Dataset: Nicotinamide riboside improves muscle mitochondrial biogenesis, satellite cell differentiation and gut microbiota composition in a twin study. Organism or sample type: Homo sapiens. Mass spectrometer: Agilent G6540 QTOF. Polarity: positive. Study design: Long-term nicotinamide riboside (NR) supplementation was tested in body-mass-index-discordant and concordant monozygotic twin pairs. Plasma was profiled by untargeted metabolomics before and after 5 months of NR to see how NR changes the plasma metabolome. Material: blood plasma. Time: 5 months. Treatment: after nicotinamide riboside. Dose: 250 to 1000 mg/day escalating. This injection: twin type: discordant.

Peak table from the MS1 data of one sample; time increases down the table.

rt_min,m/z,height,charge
4.94,146.980,2.3e3,-
4.94,556.860,1.1e3,-
4.94,828.809,7.2e2,-
4.94,284.912,5.6e2,-
4.94,435.324,4.3e2,-
4.95,352.896,1.0e3,-
4.95,128.082,4.1e2,-
4.96,105.954,9.9e2,-
4.96,289.292,4.5e2,-
4.97,413.266,1.4e3,-
4.97,408.368,1.3e3,-
4.97,237.168,5.5e2,-
4.97,422.881,5.5e2,-
4.97,113.107,4.0e2,-
4.98,216.923,1.8e3,-
4.98,420.885,8.4e2,-
4.98,527.434,8.2e2,-
4.98,382.378,7.9e2,-
4.98,166.088,5.5e2,-
4.98,225.128,4.5e2,-
4.99,160.097,2.0e3,-
4.99,227.175,7.7e2,-
4.99,243.289,5.4e2,-
5.00,406.330,1.1e3,-
5.00,251.185,7.5e2,-
5.00,923.007,5.6e2,-
5.00,266.171,4.1e2,-
5.00,379.305,3.9e2,-
5.01,174.124,7.3e2,-
5.01,199.129,7.3e2,-
5.01,513.418,5.5e2,-
5.03,468.389,1.5e3,-
5.03,470.996,6.6e2,-
5.03,266.222,4.4e2,-
5.03,409.369,4.1e2,-
5.04,259.005,2.3e3,-
5.04,396.038,8.7e2,-
5.04,618.381,8.6e2,-
5.04,143.118,7.8e2,-
5.04,242.157,5.1e2,-
5.04,169.037,4.5e2,-
5.04,424.990,4.2e2,-
5.05,452.394,1.5e3,1
5.05,382.381,1.1e3,-
5.05,234.982,7.4e2,-
5.05,840.991,4.3e2,-
5.06,280.987,2.4e3,-
5.06,424.363,1.5e3,-
5.06,348.975,9.9e2,-
5.06,460.967,7.4e2,-
5.06,326.993,6.8e2,-
5.06,702.533,4.0e2,-
5.06,351.329,4.0e2,-
5.07,212.144,9.4e2,-
5.07,270.958,8.8e2,-
5.07,435.321,7.1e2,-
5.07,272.234,5.5e2,-
5.07,300.200,4.6e2,-
5.08,482.405,2.3e3,-
5.08,338.343,1.9e3,1
5.08,284.293,9.8e2,-
5.08,158.068,9.6e2,-
5.08,168.122,7.0e2,-
5.09,310.311,1.2e3,1
5.09,216.923,1.0e3,-
5.09,707.492,5.9e2,-
5.09,172.111,3.9e2,-
5.10,526.431,1.7e3,-
5.10,308.295,7.5e2,-
5.10,223.156,5.5e2,-
5.11,241.155,2.2e3,-
5.11,140.068,1.6e3,-
5.11,298.025,1.0e3,-
5.11,663.451,6.7e2,-
5.11,565.562,5.7e2,-
5.11,266.174,5.4e2,-
5.11,309.229,4.7e2,-
5.11,227.153,4.3e2,-
5.12,158.964,2.1e3,-
5.12,55.054,1.3e3,-
5.12,79.990,7.7e2,-
5.12,210.160,3.9e2,-
5.13,60.081,1.4e3,-
5.13,296.010,1.1e3,-
5.13,239.148,7.4e2,-
5.13,125.020,7.3e2,-
5.13,200.068,5.6e2,-
5.13,156.947,5.2e2,-
5.13,192.059,5.0e2,-
5.14,203.054,2.1e3,-
5.14,359.123,1.3e3,-
5.14,103.039,1.3e3,-
5.14,154.026,1.0e3,-
5.14,212.173,6.2e2,-
5.14,157.132,5.6e2,-
5.14,679.512,4.6e2,-
5.14,363.997,4.5e2,-
5.14,157.170,3.9e2,-
5.15,430.161,2.0e3,1
5.15,483.407,7.9e2,-
5.15,395.355,7.1e2,-
5.15,537.535,5.1e2,-
5.15,472.173,4.9e2,-
5.15,391.340,4.7e2,-
5.16,208.133,6.4e2,-
5.16,288.087,4.8e2,-
5.16,428.383,4.2e2,-
5.16,218.920,4.1e2,-
5.17,136.044,5.9e2,-
5.17,227.176,5.3e2,-
5.18,230.158,1.5e3,-
5.18,288.290,1.1e3,-
5.18,119.016,1.0e3,-
5.18,540.450,8.6e2,-
5.18,294.939,8.0e2,-
5.18,592.368,7.8e2,-
5.18,425.365,5.9e2,-
5.18,322.285,5.5e2,-
5.18,204.131,5.1e2,-
5.18,156.114,5.1e2,-
5.18,242.221,4.2e2,-
5.19,168.123,1.1e3,-
5.19,146.081,1.0e3,-
5.19,228.196,8.1e2,-
5.19,209.137,5.1e2,-
5.19,312.325,4.4e2,-
5.19,628.500,4.2e2,-
5.19,145.076,4.1e2,-
5.19,333.299,4.1e2,-
5.20,281.195,4.8e2,-
5.20,150.113,4.7e2,-
5.21,584.473,9.8e2,-
5.21,215.139,7.9e2,-
5.21,129.102,7.4e2,-
5.22,223.156,6.9e2,-
5.22,308.291,4.7e2,-
5.22,114.065,4.3e2,-
5.23,146.117,9.7e2,-
5.23,339.344,7.3e2,-
5.23,227.140,6.9e2,-
5.23,227.174,6.8e2,-
5.23,311.314,4.7e2,-
5.23,123.054,4.6e2,-
5.23,280.237,4.4e2,-
5.23,128.080,3.9e2,-
5.24,439.383,9.0e2,-
5.24,173.078,7.9e2,-
5.24,295.212,6.3e2,-
5.24,571.459,5.4e2,-
5.24,351.329,4.6e2,-
5.24,145.098,4.6e2,-
5.24,213.195,4.5e2,-
5.25,142.097,6.3e2,-
5.26,377.325,7.2e2,-
5.26,702.531,4.0e2,-
5.27,210.161,6.7e2,-
5.27,109.076,6.1e2,-
5.27,195.186,5.6e2,-
5.27,122.054,5.2e2,-
5.27,172.107,4.5e2,-
5.27,557.442,4.4e2,-
5.28,615.485,5.3e2,-
5.28,330.096,4.9e2,-
5.28,392.290,4.5e2,-
5.29,334.186,6.4e2,-
5.29,288.087,4.0e2,-
5.30,198.127,2.0e3,-
5.30,222.113,1.0e3,-
5.30,336.311,6.7e2,-
5.30,414.267,5.0e2,-
5.32,266.173,7.5e2,-
5.32,251.185,6.7e2,-
5.32,334.138,5.2e2,-
5.33,570.457,1.3e3,-
5.33,528.197,5.2e2,-
5.33,362.021,4.9e2,-
5.34,123.044,1.8e3,-
5.34,599.237,8.5e2,-
5.34,119.049,8.0e2,-
5.34,295.210,7.1e2,-
5.34,360.127,5.1e2,-
5.34,204.135,5.0e2,-
5.34,127.086,4.4e2,-
5.34,272.232,4.1e2,-
5.34,407.333,3.9e2,-
5.35,416.146,1.2e3,1
5.35,146.092,1.1e3,-
5.35,413.086,9.7e2,-
5.35,226.159,7.2e2,-
5.35,502.198,6.8e2,-
5.35,472.173,5.6e2,-
5.36,378.323,6.9e2,-
5.36,339.341,4.7e2,-
5.36,409.370,4.6e2,-
5.36,158.091,4.5e2,-
5.37,140.069,1.6e3,-
5.37,395.357,6.0e2,-
5.37,658.509,5.7e2,-
5.37,312.325,5.6e2,-
5.37,226.189,4.8e2,-
5.38,386.124,1.1e3,-
5.38,211.068,6.5e2,-
5.38,155.081,6.3e2,-
5.38,114.055,6.3e2,-
5.38,367.144,5.7e2,-
5.38,457.163,4.6e2,-
5.39,406.329,1.2e3,-
5.39,237.169,1.0e3,-
5.39,148.097,6.4e2,-
5.39,209.139,4.2e2,-
5.39,541.450,4.2e2,-
5.39,145.049,3.9e2,-
5.40,156.113,4.2e2,-
5.40,233.983,4.1e2,-
5.41,359.124,2.0e3,-
5.41,413.266,1.7e3,-
5.41,173.078,1.0e3,-
5.41,472.169,4.7e2,-
5.41,289.076,3.9e2,-
5.42,225.131,7.6e2,-
5.43,138.057,9.4e2,-
5.43,212.145,7.6e2,-
5.43,224.096,6.2e2,-
5.43,408.309,5.5e2,-
5.43,256.174,4.7e2,-
5.43,187.080,4.6e2,-
5.43,528.204,4.2e2,-
5.43,265.115,3.9e2,-
5.44,685.436,9.7e2,1
5.44,334.137,5.9e2,-
5.44,358.307,4.8e2,-
5.45,384.346,6.1e2,-
5.45,114.065,5.1e2,-
5.45,559.516,4.8e2,-
5.46,80.948,1.4e3,-
5.46,143.118,7.2e2,-
5.46,223.153,6.3e2,-
5.46,584.470,5.6e2,-
5.46,244.079,5.2e2,-
5.46,390.107,3.9e2,-
5.47,221.026,2.1e3,-
5.47,152.071,7.6e2,-
5.47,189.123,7.0e2,-
5.47,145.984,5.9e2,-
5.48,361.327,2.3e3,-
5.48,145.099,9.3e2,-
5.48,188.103,7.9e2,-
5.48,155.082,7.6e2,-
5.48,502.202,6.8e2,-
5.48,407.071,5.2e2,-
5.48,358.365,4.4e2,-
5.48,196.126,4.3e2,-
5.49,145.097,1.7e3,-
5.49,391.102,1.4e3,-
5.49,175.108,1.2e3,-
5.49,82.944,5.9e2,-
5.49,446.136,3.9e2,-
5.50,180.087,1.5e3,-
5.50,266.222,6.2e2,-
5.50,450.318,6.0e2,-
5.50,174.121,5.9e2,-
5.50,250.174,5.3e2,-
5.50,182.985,4.6e2,-
5.50,125.985,4.1e2,-
5.51,496.421,1.2e3,-
5.51,265.024,4.9e2,-
5.51,210.159,4.7e2,-
5.51,190.107,4.3e2,-
5.51,388.358,3.9e2,-
5.52,501.198,1.9e3,-
5.52,413.084,1.1e3,-
5.52,394.162,5.3e2,-
5.52,146.081,5.1e2,-
5.53,367.143,7.1e2,-
5.53,57.033,6.3e2,-
5.53,172.107,5.3e2,-
5.53,390.101,4.3e2,-
5.54,263.075,5.6e2,-
5.55,171.185,4.8e2,-
5.56,239.150,8.9e2,-
5.57,143.081,1.3e3,-
5.57,614.480,9.1e2,-
5.57,556.442,9.0e2,-
5.57,174.124,7.3e2,-
5.57,300.203,4.4e2,-
5.58,610.976,5.5e2,-
5.58,670.271,4.1e2,-
5.59,817.042,2.4e3,-
5.59,148.004,2.1e3,-
5.59,670.043,1.8e3,-
5.59,382.379,1.3e3,-
5.59,469.392,7.3e2,-
5.59,160.097,6.0e2,-
5.59,203.102,4.4e2,-
5.60,212.103,1.4e3,-
5.60,278.125,1.2e3,-
5.60,567.011,9.8e2,-
5.60,435.322,6.8e2,-
5.60,122.054,5.9e2,-
5.60,105.073,5.7e2,-
5.60,90.935,4.2e2,-
5.61,295.000,1.6e3,-
5.61,441.996,1.4e3,-
5.61,316.982,1.4e3,-
5.62,226.161,5.4e2,-
5.62,231.085,4.9e2,-
5.62,428.383,4.4e2,-
5.62,111.055,4.0e2,-
5.65,140.068,9.6e2,-
5.65,336.308,4.9e2,-
5.65,134.966,4.1e2,-
5.66,199.129,2.1e3,-
5.66,362.926,1.2e3,-
5.66,105.042,8.3e2,-
5.66,361.020,6.3e2,-
5.66,250.178,6.3e2,-
5.66,557.445,4.8e2,-
5.66,125.031,4.7e2,-
5.66,391.343,4.4e2,-
5.67,90.976,1.9e3,-
5.67,413.266,1.6e3,1
5.67,294.939,1.4e3,-
5.67,144.063,1.4e3,-
5.67,173.079,1.1e3,-
5.67,239.149,8.9e2,-
5.67,406.328,7.1e2,-
5.67,211.069,3.9e2,-
5.68,158.964,1.8e3,-
5.68,127.049,6.5e2,-
5.68,339.040,5.3e2,-
5.68,501.199,4.6e2,-
5.68,133.982,4.2e2,-
5.68,615.487,4.0e2,-
5.69,277.089,1.2e3,-
5.69,237.232,7.3e2,-
5.69,479.215,5.7e2,-
5.69,409.368,4.0e2,-
5.70,203.104,7.4e2,-
5.70,117.065,5.7e2,-
5.70,189.088,5.6e2,-
5.70,272.234,4.9e2,-
5.71,448.194,1.1e3,-
5.71,436.341,5.6e2,-
5.71,227.176,5.5e2,-
5.71,333.300,4.7e2,-
5.72,317.056,8.7e2,-
5.72,364.341,8.2e2,-
5.72,80.947,4.8e2,-
5.72,210.161,4.6e2,-
5.73,56.049,9.5e2,-
5.73,226.158,8.8e2,-
5.73,784.526,7.2e2,-
5.73,469.396,4.6e2,-
5.74,157.170,1.5e3,-
5.74,141.064,4.6e2,-
5.74,243.287,4.3e2,-
5.74,174.124,3.9e2,-
5.75,541.449,4.0e2,-
5.76,203.139,1.6e3,-
5.76,148.096,7.2e2,-
5.76,311.313,5.2e2,-
5.77,249.156,1.6e3,-
5.77,195.186,4.0e2,-
5.78,136.049,1.7e3,-
5.78,114.066,1.1e3,-
5.78,176.041,9.5e2,-
5.78,227.173,7.0e2,-
5.78,794.521,6.8e2,-
5.78,145.076,5.6e2,-
5.78,209.137,4.4e2,-
5.80,157.132,6.8e2,-
5.80,322.287,6.4e2,-
5.80,159.113,6.0e2,-
5.81,394.352,2.1e3,-
5.81,456.223,1.2e3,1
5.81,316.323,5.1e2,-
5.81,453.397,4.6e2,-
5.82,212.104,1.1e3,-
5.82,295.208,5.9e2,-
5.82,336.317,5.4e2,-
5.82,226.180,5.3e2,-
5.82,181.170,4.6e2,-
5.83,259.093,1.1e3,-
5.83,244.191,1.0e3,-
5.83,203.104,6.9e2,-
5.83,707.488,6.1e2,-
5.83,257.222,5.2e2,-
5.83,285.299,4.7e2,-
5.84,752.502,7.6e2,-
5.84,114.055,6.6e2,-
5.84,364.309,5.0e2,-
5.84,134.018,4.5e2,-
5.86,86.060,1.0e3,-
5.86,211.106,1.0e3,-
5.86,266.223,7.5e2,-
5.86,212.145,6.9e2,-
5.86,90.935,5.7e2,-
5.86,212.175,3.8e2,-
5.87,180.087,1.1e3,-
5.87,110.027,1.0e3,-
